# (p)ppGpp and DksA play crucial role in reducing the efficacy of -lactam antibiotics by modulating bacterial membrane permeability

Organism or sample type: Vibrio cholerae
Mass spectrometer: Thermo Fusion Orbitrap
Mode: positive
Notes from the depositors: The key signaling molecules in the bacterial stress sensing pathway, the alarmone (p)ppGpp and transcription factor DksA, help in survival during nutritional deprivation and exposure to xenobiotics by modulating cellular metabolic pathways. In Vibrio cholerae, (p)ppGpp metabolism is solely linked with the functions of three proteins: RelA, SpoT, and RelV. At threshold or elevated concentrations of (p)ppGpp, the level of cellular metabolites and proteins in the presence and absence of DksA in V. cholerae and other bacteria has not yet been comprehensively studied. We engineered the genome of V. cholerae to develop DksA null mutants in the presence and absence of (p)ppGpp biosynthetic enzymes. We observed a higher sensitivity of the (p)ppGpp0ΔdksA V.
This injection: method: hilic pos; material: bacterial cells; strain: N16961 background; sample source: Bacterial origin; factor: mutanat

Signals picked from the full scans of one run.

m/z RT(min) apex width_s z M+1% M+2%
162.113 5.60 1.1e4 7 - - -
220.154 5.60 1.0e4 9 - - -
620.441 5.60 9.9e3 23 - - -
433.242 5.60 8.0e3 41 - - -
148.039 5.60 8.0e3 11 - - -
324.711 5.60 7.7e3 130 - - -
158.997 5.60 7.2e3 32 - - -
495.601 5.60 7.1e3 39 - - -
474.574 5.60 5.9e3 41 - - -
300.753 5.60 5.3e3 21 - - -
346.197 5.63 6.6e4 11 1 17 -
165.051 5.63 6.4e4 52 1 16 16
285.014 5.63 4.9e4 9 - - -
70.065 5.63 4.9e4 11 - - -
322.970 5.63 3.8e4 9 - - -
205.118 5.63 3.6e4 7 - - -
175.144 5.63 2.6e4 5 - - -
146.165 5.63 2.0e4 36 - - -
396.902 5.63 1.6e4 7 - - -
269.040 5.63 1.4e4 7 - - -
384.153 5.63 1.2e4 9 - - -
296.030 5.63 1.1e4 5 - - -
79.990 5.63 8.5e3 60 - - -
302.751 5.63 6.7e3 25 - - -
398.900 5.63 6.7e3 7 - - -
145.097 5.63 5.7e3 12 - - -
159.113 5.66 5.1e4 9 - - -
191.982 5.66 2.5e4 11 - - -
306.996 5.66 1.6e4 7 - - -
329.164 5.66 1.6e4 9 - - -
116.891 5.66 1.5e4 172 - - -
264.181 5.66 1.1e4 14 - - -
176.008 5.66 1.0e4 7 - - -
304.743 5.66 1.0e4 60 - - -
470.835 5.66 9.8e3 7 - - -
222.112 5.66 9.1e3 78 - - -
213.934 5.66 9.1e3 27 - - -
222.796 5.66 7.8e3 23 - - -
198.160 5.66 7.5e3 9 - - -
214.039 5.66 7.4e3 7 - - -
530.535 5.66 7.2e3 46 - - -
227.175 5.66 7.2e3 11 - - -
220.902 5.66 6.9e3 53 - - -
188.176 5.66 6.6e3 37 - - -
185.021 5.66 6.5e3 36 - - -
289.237 5.66 6.3e3 23 - - -
127.087 5.66 5.7e3 18 - - -
249.941 5.66 5.3e3 7 - - -
690.379 5.66 4.9e3 11 - - -
114.894 5.69 3.9e4 144 - - -
98.975 5.69 1.9e4 46 - - -
204.159 5.69 1.9e4 11 - - -
174.149 5.69 1.7e4 9 - - -
124.024 5.69 1.2e4 39 - - -
184.046 5.69 9.9e3 32 - - -
71.086 5.69 8.4e3 124 - - -
292.220 5.69 8.4e3 140 - - -
224.793 5.69 8.1e3 52 - - -
292.886 5.69 7.9e3 11 - - -
316.187 5.69 7.8e3 18 - - -
199.192 5.69 7.7e3 34 - - -
203.139 5.69 6.7e3 7 - - -
254.930 5.69 5.0e3 9 - - -
273.167 5.69 4.9e3 28 - - -
392.906 5.69 4.7e3 21 - - -
117.114 5.69 4.7e3 25 - - -
228.171 5.72 4.8e4 9 - - -
253.202 5.72 3.4e4 9 - - -
534.277 5.72 3.3e4 12 - - -
86.097 5.72 2.6e4 9 - - -
222.941 5.72 1.5e4 11 - - -
227.223 5.72 1.4e4 50 - - -
127.050 5.72 1.3e4 9 - - -
301.133 5.72 1.3e4 11 - - -
154.005 5.72 9.5e3 52 - - -
278.952 5.72 8.1e3 23 - - -
318.725 5.72 6.2e3 28 - - -
204.123 5.72 5.6e3 7 - - -
177.007 5.72 5.5e3 18 - - -
131.118 5.72 5.0e3 39 - - -
206.967 5.72 4.9e3 11 - - -
122.089 5.72 4.6e3 16 - - -
196.952 5.74 3.8e4 34 - - -
294.929 5.74 3.2e4 27 - - -
142.035 5.74 2.0e4 46 - - -
262.912 5.74 1.7e4 7 - - -
180.978 5.74 1.7e4 32 - - -
246.097 5.74 1.5e4 7 - - -
158.092 5.74 1.2e4 7 - - -
166.134 5.74 1.2e4 7 - - -
336.845 5.74 1.0e4 14 - - -
246.938 5.74 1.0e4 14 - - -
183.061 5.74 9.4e3 32 - - -
284.053 5.74 9.0e3 7 - - -
320.871 5.74 8.7e3 7 - - -
127.123 5.74 8.6e3 52 - - -
129.139 5.74 7.7e3 30 - - -
265.983 5.74 7.3e3 12 - - -
316.727 5.74 6.4e3 25 - - -
282.279 5.74 5.9e3 21 - - -
172.908 5.74 5.9e3 25 - - -
217.118 5.74 5.9e3 20 - - -
218.034 5.74 5.2e3 18 - - -
248.838 5.74 5.1e3 25 - - -
346.815 5.74 4.9e3 14 - - -
218.943 5.77 5.0e4 30 - - -
262.972 5.77 3.1e4 7 - - -
122.925 5.77 2.1e4 60 - - -
345.269 5.77 1.8e4 50 - - -
300.928 5.77 1.7e4 9 - - -
206.048 5.77 1.7e4 9 - - -
314.988 5.77 1.5e4 37 - - -
374.860 5.77 1.4e4 7 - - -
246.998 5.77 1.4e4 7 - - -
104.992 5.77 1.4e4 32 - - -
284.954 5.77 1.2e4 7 - - -
354.079 5.77 1.0e4 11 - - -
112.979 5.77 9.9e3 46 - - -
270.885 5.77 9.4e3 27 - - -
362.192 5.77 7.6e3 18 - - -
244.792 5.77 7.6e3 25 - - -
202.969 5.77 7.4e3 29 - - -
296.928 5.77 5.4e3 16 - - -
338.842 5.77 5.2e3 12 - - -
268.831 5.77 5.1e3 20 - - -
151.097 5.77 4.7e3 43 - - -
263.070 5.80 5.5e4 7 - - -
251.967 5.80 3.8e4 14 - - -
120.966 5.80 2.2e4 45 - - -
236.915 5.80 1.8e4 28 - - -
235.993 5.80 1.6e4 12 - - -
289.923 5.80 1.5e4 7 - - -
314.217 5.80 1.1e4 53 - - -
194.147 5.80 1.0e4 283 - - -
316.920 5.80 9.4e3 21 - - -
220.941 5.80 8.5e3 27 - - -
332.894 5.80 8.2e3 23 - - -
363.856 5.80 7.7e3 11 - - -
141.102 5.80 7.0e3 7 - - -
357.240 5.80 6.5e3 138 - - -
253.965 5.80 6.5e3 11 - - -
176.023 5.80 6.0e3 21 - - -
73.076 5.80 5.9e3 18 - - -
273.949 5.80 5.9e3 11 - - -
228.818 5.80 5.0e3 18 - - -
176.875 5.83 5.7e4 25 - - -
209.128 5.83 4.1e4 9 - - -
236.149 5.83 3.0e4 9 - - -
199.039 5.83 1.3e4 39 - - -
141.005 5.83 1.3e4 46 - - -
278.956 5.83 1.2e4 28 - - -
229.155 5.83 1.2e4 11 - - -
299.014 5.83 7.2e3 25 - - -
306.300 5.83 6.5e3 34 - - -
226.821 5.83 6.4e3 27 - - -
838.165 5.83 6.3e3 7 - - -
246.841 5.83 6.2e3 29 - - -
572.233 5.83 6.0e3 12 - - -
263.249 5.83 5.6e3 34 - - -
315.212 5.83 5.1e3 27 - - -
335.004 5.86 5.8e4 11 1 9 -
94.930 5.86 3.9e4 27 - - -
141.114 5.86 3.9e4 11 - - -
160.901 5.86 3.0e4 21 - - -
372.960 5.86 2.6e4 9 - - -
297.048 5.86 1.4e4 9 - - -
260.186 5.86 1.2e4 7 - - -
242.795 5.86 9.3e3 34 - - -
482.870 5.86 7.4e3 7 - - -
243.134 5.86 5.4e3 12 - - -
269.211 5.86 5.0e3 30 - - -
207.098 5.89 4.0e4 9 - - -
542.069 5.89 2.8e4 12 - - -
213.207 5.89 1.5e4 34 - - -
178.873 5.89 1.5e4 23 - - -
297.240 5.89 1.2e4 151 - - -
78.956 5.89 8.0e3 25 - - -
178.951 5.89 6.8e3 16 - - -
255.134 5.89 6.0e3 7 - - -
223.119 5.92 4.5e4 14 - - -
848.089 5.92 4.0e4 7 - - -
824.120 5.92 3.1e4 7 - - -
275.160 5.92 2.8e4 12 - - -
337.056 5.92 1.5e4 9 - - -
862.076 5.92 1.4e4 7 - - -
390.988 5.92 1.0e4 9 - - -
300.202 5.92 9.1e3 71 - - -
279.101 5.92 8.5e3 9 - - -
144.928 5.92 8.4e3 16 - - -
250.165 5.92 7.8e3 9 - - -
337.314 5.92 7.7e3 142 - - -
580.024 5.92 7.1e3 11 - - -
224.128 5.92 6.6e3 9 - - -
200.128 5.92 5.8e3 7 - - -
139.098 5.95 6.2e4 9 - - -
269.150 5.95 5.8e4 12 1 16 -
318.166 5.95 5.7e4 11 1 17 -
352.271 5.95 2.9e4 9 - - -
248.896 5.95 2.7e4 7 - - -
854.159 5.95 2.2e4 5 - - -
348.177 5.95 2.1e4 11 - - -
148.042 5.95 2.0e4 9 - - -
392.968 5.95 1.8e4 9 - - -
85.076 5.95 1.7e4 9 - - -
191.103 5.95 1.6e4 12 - - -
322.829 5.95 1.6e4 7 - - -
198.160 5.95 1.6e4 9 - - -
163.071 5.95 1.4e4 11 - - -
306.855 5.95 1.3e4 9 - - -
394.965 5.95 1.1e4 7 - - -
111.055 5.95 9.3e3 16 - - -
324.827 5.95 7.8e3 9 - - -
398.759 5.95 7.0e3 9 - - -
415.219 5.95 6.9e3 16 - - -
280.162 5.95 6.7e3 138 - - -
304.150 5.95 5.6e3 9 - - -
99.117 5.95 4.9e3 37 - - -
355.011 5.98 4.9e4 12 - - -
210.941 5.98 4.2e4 7 - - -
246.109 5.98 3.6e4 9 - - -
259.165 5.98 3.4e4 7 - - -
357.008 5.98 3.3e4 11 - - -
344.091 5.98 3.3e4 7 - - -
657.973 5.98 2.9e4 9 - - -
299.100 5.98 2.6e4 14 - - -
194.967 5.98 2.1e4 7 - - -
359.007 5.98 2.0e4 9 - - -
173.128 5.98 1.8e4 16 - - -
203.139 5.98 1.5e4 7 - - -
195.121 5.98 1.2e4 53 - - -
997.168 5.98 9.3e3 7 - - -
215.139 5.98 8.0e3 12 - - -
718.066 6.01 6.0e4 7 - - -
827.163 6.01 5.7e4 7 - - -
446.937 6.01 5.7e4 9 - - -
276.108 6.01 5.6e4 7 - - -
923.462 6.01 4.8e4 7 2 79 -
430.963 6.01 4.7e4 9 - - -
673.947 6.01 4.4e4 7 - - -
469.277 6.01 3.0e4 26 1 24 -
227.079 6.01 2.9e4 5 - - -
376.102 6.01 2.9e4 16 - - -
356.122 6.01 2.7e4 9 - - -
756.022 6.01 2.5e4 9 - - -
195.113 6.01 1.8e4 7 - - -
199.157 6.01 1.5e4 7 - - -
221.113 6.01 1.2e4 9 - - -
355.074 6.01 1.0e4 7 - - -
288.156 6.01 9.8e3 9 - - -
115.087 6.01 8.3e3 12 - - -
220.082 6.04 6.0e4 11 - - -
375.115 6.04 5.6e4 9 - - -
258.037 6.04 5.5e4 7 - - -
630.071 6.04 5.3e4 7 - - -
668.027 6.04 4.3e4 9 - - -
558.063 6.04 4.3e4 11 - - -
194.102 6.04 3.7e4 21 - - -
197.128 6.04 3.4e4 7 - - -
225.970 6.04 3.2e4 11 - - -
262.092 6.04 3.1e4 7 - - -
227.034 6.04 2.6e4 11 - - -
923.210 6.04 2.3e4 9 2 146 -
518.069 6.04 1.8e4 7 - - -
359.265 6.04 1.7e4 7 - - -
313.091 6.04 1.6e4 14 - - -
334.161 6.04 1.5e4 11 - - -
148.097 6.04 1.4e4 11 - - -
556.025 6.04 1.3e4 9 - - -
528.053 6.04 1.2e4 7 - - -
189.087 6.04 1.2e4 9 - - -
928.212 6.04 1.1e4 9 - - -
500.058 6.07 5.9e4 9 - - -
131.034 6.07 5.5e4 9 - - -
308.091 6.07 4.4e4 11 - - -
333.061 6.07 4.2e4 7 - - -
648.273 6.07 3.9e4 7 - - -
480.114 6.07 3.7e4 7 - - -
290.135 6.07 3.2e4 11 - - -
686.228 6.07 3.0e4 7 - - -
328.091 6.07 2.8e4 7 - - -
927.710 6.07 2.5e4 7 - - -
248.077 6.07 2.3e4 7 - - -
381.166 6.07 2.3e4 7 - - -
559.095 6.07 2.2e4 9 - - -
177.087 6.07 2.1e4 7 - - -
530.068 6.07 2.0e4 9 - - -
192.024 6.07 2.0e4 7 - - -
346.047 6.07 2.0e4 7 - - -
192.159 6.07 1.8e4 9 - - -
712.244 6.07 1.8e4 9 - - -
131.047 6.07 1.8e4 9 - - -
927.961 6.07 1.7e4 11 - - -
495.068 6.07 1.7e4 11 - - -
516.053 6.07 1.4e4 7 - - -
344.182 6.07 1.4e4 9 - - -
332.182 6.07 1.3e4 11 - - -
816.107 6.07 1.2e4 11 - - -
169.134 6.07 1.2e4 81 - - -
134.081 6.07 1.0e4 16 - - -
164.092 6.07 7.0e3 16 - - -
576.074 6.10 5.8e4 9 - - -
148.540 6.10 5.7e4 7 - - -
200.176 6.10 5.4e4 7 - - -
213.027 6.10 5.1e4 7 - - -
148.083 6.10 5.1e4 9 - - -
157.061 6.10 4.5e4 9 - - -
284.134 6.10 4.5e4 9 - - -
691.102 6.10 3.9e4 5 - - -
174.886 6.10 3.6e4 7 - - -
662.913 6.10 3.3e4 9 - - -
285.145 6.10 3.2e4 10 - - -
187.108 6.10 3.2e4 10 - - -
148.040 6.10 2.6e4 7 - - -
546.064 6.10 2.2e4 7 - - -
85.029 6.10 2.0e4 10 - - -
254.150 6.10 1.9e4 9 - - -
277.140 6.10 1.9e4 9 - - -
174.087 6.10 1.8e4 25 - - -
146.081 6.10 1.4e4 12 - - -
212.842 6.10 1.4e4 11 - - -
320.145 6.10 1.2e4 9 - - -
117.066 6.10 1.2e4 11 - - -
405.010 6.13 6.8e4 7 - - -
262.103 6.13 5.3e4 7 - - -
293.150 6.13 4.5e4 7 - - -
566.089 6.13 4.4e4 7 - - -
568.138 6.13 4.2e4 7 - - -
315.109 6.13 3.6e4 12 - - -
550.115 6.13 3.1e4 7 - - -
808.357 6.13 3.1e4 7 - - -
132.077 6.13 3.0e4 9 - - -
422.036 6.13 3.0e4 25 - - -
74.060 6.13 2.7e4 14 - - -
471.354 6.13 2.3e4 7 - - -
672.179 6.13 2.1e4 7 - - -
285.098 6.13 2.1e4 9 - - -
284.161 6.13 1.9e4 7 - - -
159.076 6.13 1.6e4 12 - - -
271.090 6.13 1.4e4 7 - - -
330.166 6.13 1.4e4 7 - - -
180.077 6.13 1.2e4 21 - - -
370.031 6.13 1.0e4 9 - - -
264.253 6.13 9.4e3 78 - - -
922.389 6.13 9.1e3 9 - - -
880.189 6.13 8.8e3 7 - - -
137.133 6.13 8.3e3 67 - - -
275.124 6.13 7.5e3 16 - - -
389.203 6.16 6.7e4 7 - - -
291.119 6.16 6.6e4 9 - - -
356.076 6.16 6.5e4 7 - - -
276.119 6.16 5.9e4 7 - - -
472.096 6.16 5.5e4 9 - - -
314.075 6.16 4.6e4 7 - - -
325.113 6.16 4.4e4 7 - - -
270.145 6.16 3.9e4 7 - - -
344.086 6.16 3.8e4 11 - - -
130.086 6.16 3.8e4 7 - - -
230.150 6.16 3.7e4 9 - - -
331.054 6.16 3.3e4 7 - - -
728.227 6.16 3.0e4 7 1 45 -
257.186 6.16 2.8e4 9 - - -
343.124 6.16 2.7e4 7 - - -
358.270 6.16 2.6e4 7 - - -
257.074 6.16 2.2e4 7 - - -
727.077 6.16 2.0e4 7 - - -
658.056 6.16 2.0e4 9 - - -
737.320 6.16 1.7e4 7 - - -
728.143 6.16 1.7e4 7 - - -
258.145 6.16 1.7e4 7 - - -
134.045 6.16 1.5e4 9 - - -
98.060 6.16 1.4e4 7 - - -
590.090 6.16 1.4e4 14 - - -
342.166 6.16 1.2e4 7 - - -
248.091 6.16 1.2e4 9 - - -
356.182 6.16 9.2e3 7 - - -
315.059 6.19 6.9e4 9 - - -
621.842 6.19 6.3e4 11 2 53 -
129.066 6.19 6.1e4 9 - - -
370.052 6.19 4.4e4 11 - - -
340.081 6.19 4.0e4 7 - - -
349.067 6.19 3.0e4 11 - - -
245.186 6.19 2.9e4 9 - - -
266.088 6.19 2.9e4 12 - - -
331.045 6.19 2.5e4 7 - - -
213.123 6.19 2.5e4 21 - - -
695.134 6.19 2.4e4 7 - - -
259.092 6.19 2.1e4 7 - - -
299.064 6.19 1.7e4 7 - - -
558.040 6.19 1.6e4 9 - - -
311.004 6.19 1.5e4 7 - - -
164.057 6.19 1.3e4 19 - - -
342.070 6.19 1.2e4 9 - - -
382.172 6.19 1.1e4 11 - - -
246.917 6.19 1.1e4 12 - - -
268.104 6.19 7.9e3 25 - - -
219.098 6.22 6.6e4 9 - - -
204.087 6.22 5.8e4 9 - - -
522.073 6.22 4.3e4 7 - - -
464.081 6.22 3.9e4 9 - - -
336.140 6.22 3.9e4 9 - - -
